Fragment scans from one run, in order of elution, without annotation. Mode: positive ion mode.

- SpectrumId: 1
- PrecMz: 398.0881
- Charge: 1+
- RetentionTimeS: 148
398.0889 / 1000
333.0264 / 62
313.0355 / 56
301.0356 / 109
291.0297 / 46
283.0260 / 46
266.0240 / 36
224.9954 / 59
216.0198 / 37
210.0101 / 43
199.0171 / 136
182.0137 / 56
166.9900 / 33
157.9903 / 55

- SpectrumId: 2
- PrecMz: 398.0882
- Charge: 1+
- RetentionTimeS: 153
398.0885 / 1000
338.0637 / 40
337.0615 / 46
313.0348 / 53
309.0398 / 51
301.0358 / 137
296.0309 / 39
283.0247 / 53
210.0107 / 56
199.0164 / 159
185.0002 / 47
175.0159 / 38
166.9895 / 40
157.9907 / 44

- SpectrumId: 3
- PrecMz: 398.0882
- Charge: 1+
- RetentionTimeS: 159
398.0887 / 1000
313.0349 / 73
309.0404 / 36
301.0370 / 125
283.0242 / 67
228.0204 / 46
201.0322 / 34
199.0165 / 159
197.0012 / 32
184.9982 / 42
184.0047 / 34
157.9899 / 46
157.0057 / 35

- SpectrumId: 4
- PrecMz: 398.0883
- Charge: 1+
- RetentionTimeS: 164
398.0884 / 1000
333.0269 / 52
309.0410 / 49
301.0360 / 144
283.0268 / 71
266.0214 / 36
241.0157 / 54
216.0211 / 35
209.1646 / 36
199.0162 / 189
185.0009 / 49
184.0309 / 37

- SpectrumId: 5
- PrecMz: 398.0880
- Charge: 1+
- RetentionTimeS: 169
398.0883 / 1000
314.8249 / 32
313.0323 / 38
301.0349 / 103
283.0251 / 40
210.0112 / 32
199.0168 / 124
185.0001 / 44
182.0138 / 53
159.1439 / 25
94.9016 / 28

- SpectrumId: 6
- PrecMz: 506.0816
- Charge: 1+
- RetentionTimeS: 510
506.0820 / 634
460.0942 / 45
435.0445 / 86
337.0255 / 331
319.0150 / 1000
303.0377 / 52
301.0041 / 13
291.0380 / 117
283.9990 / 240
273.0269 / 14
265.9884 / 250
247.9759 / 16

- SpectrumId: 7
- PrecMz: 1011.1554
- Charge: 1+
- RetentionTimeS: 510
825.3389 / 10
506.0822 / 1000
460.0933 / 36
435.0452 / 83
337.0256 / 241
319.0151 / 653
303.0396 / 28
291.0381 / 75
283.9993 / 93
265.9882 / 75

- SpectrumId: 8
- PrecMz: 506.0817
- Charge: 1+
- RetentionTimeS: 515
506.0822 / 717
460.0939 / 49
435.0450 / 88
337.0256 / 335
319.0151 / 1000
303.0380 / 50
301.0046 / 12
291.0383 / 114
283.9991 / 244
273.0267 / 10
265.9886 / 227
247.9789 / 14

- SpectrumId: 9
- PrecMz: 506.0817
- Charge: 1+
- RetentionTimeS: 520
506.0820 / 788
460.0953 / 34
435.0458 / 84
337.0256 / 368
319.0149 / 1000
303.0384 / 70
301.0042 / 24
297.9619 / 15
291.0384 / 115
283.9988 / 272
271.8966 / 14
265.9887 / 266
215.2074 / 13
107.1152 / 13

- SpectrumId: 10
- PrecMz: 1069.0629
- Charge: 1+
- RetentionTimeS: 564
722.1217 / 48
535.0361 / 1000
483.8173 / 48
348.9759 / 332
347.9687 / 125
314.9546 / 55
302.9885 / 576
301.9800 / 266
294.9452 / 49
293.9590 / 128
269.1893 / 45
188.0742 / 851
144.0844 / 141
142.0686 / 76

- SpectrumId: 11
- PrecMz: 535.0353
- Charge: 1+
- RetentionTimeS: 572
535.0360 / 497
348.9765 / 505
347.9685 / 79
319.9908 / 60
302.9883 / 1000
301.9806 / 295
293.9572 / 195
278.9893 / 52
260.9792 / 49
201.9618 / 39
188.0741 / 810
183.9519 / 82
144.0840 / 103
142.0685 / 100

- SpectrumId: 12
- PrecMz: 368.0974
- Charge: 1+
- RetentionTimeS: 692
368.0986 / 1000
249.0607 / 48
248.0590 / 26
215.0729 / 124
214.0689 / 108
213.0772 / 156
212.0739 / 94
203.0730 / 57
202.0688 / 68
201.0771 / 81
200.0739 / 62
193.0313 / 17
192.0277 / 17
190.0321 / 16

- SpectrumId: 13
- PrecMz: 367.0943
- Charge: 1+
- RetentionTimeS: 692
367.0961 / 1000
248.0573 / 78
247.0650 / 9
214.0688 / 218
213.0773 / 50
212.0740 / 254
202.0687 / 110
201.0770 / 30
200.0740 / 138
192.0268 / 27
191.0356 / 8
190.0321 / 35
184.0592 / 17
182.0635 / 15

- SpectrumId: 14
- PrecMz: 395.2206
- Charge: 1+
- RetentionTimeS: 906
349.1883 / 529
331.1778 / 1000
313.1676 / 378
189.0055 / 542
185.0106 / 254
181.0525 / 193
177.0054 / 197
174.9901 / 525
173.0108 / 526
170.9955 / 219
158.9951 / 404
131.0002 / 200
116.9847 / 209
116.9724 / 236

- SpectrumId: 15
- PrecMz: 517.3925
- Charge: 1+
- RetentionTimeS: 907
517.3930 / 607
257.0328 / 205
255.0537 / 125
248.9917 / 66
247.0123 / 153
241.0382 / 80
239.0587 / 99
232.9966 / 123
230.9811 / 146
229.0017 / 1000
214.9860 / 431
213.0067 / 205
198.9912 / 94
197.0117 / 81

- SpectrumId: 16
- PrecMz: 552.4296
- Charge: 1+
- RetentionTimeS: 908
517.3929 / 1000
257.0328 / 172
255.0537 / 102
247.0121 / 113
241.0379 / 74
239.0590 / 77
232.9963 / 74
230.9810 / 77
229.0017 / 642
225.0432 / 56
214.9860 / 238
213.0067 / 144
198.9911 / 46
197.0117 / 67

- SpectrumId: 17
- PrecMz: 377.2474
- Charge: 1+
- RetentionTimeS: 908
354.2357 / 20
336.2218 / 21
336.1851 / 15
331.2158 / 446
313.2054 / 1000
297.2401 / 20
295.2267 / 16
295.1945 / 228
149.0235 / 15
92.9865 / 12
85.0901 / 11

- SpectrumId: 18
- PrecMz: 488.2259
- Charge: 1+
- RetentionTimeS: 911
442.1927 / 41
437.1891 / 63
424.1832 / 54
419.1778 / 685
406.1744 / 13
401.1672 / 1000
383.1563 / 164
365.1434 / 50
82.9894 / 20

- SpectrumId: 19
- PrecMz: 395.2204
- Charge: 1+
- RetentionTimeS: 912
349.1892 / 396
331.1782 / 1000
313.1669 / 425
209.0835 / 161
189.0057 / 427
185.0108 / 159
181.0527 / 190
177.0059 / 213
174.9901 / 506
173.0107 / 464
170.9952 / 161
158.9954 / 281
116.9851 / 161
116.9722 / 197

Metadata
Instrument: Q Exactive
Preparation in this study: Siderophore standard mixtures with or without mixed metal addition, measured at pH 2 and pH 8 on a Q Exactive; QC, blank and wash runs included.
Run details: setting: pH 2; dose: 0; material: siderophore standard mixture; run type: standard; treatment: no metal added
Data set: Siderophore Standard Mixture with mixed metal additions (Cu,Zn,Fe,Ni,Co,Mn)
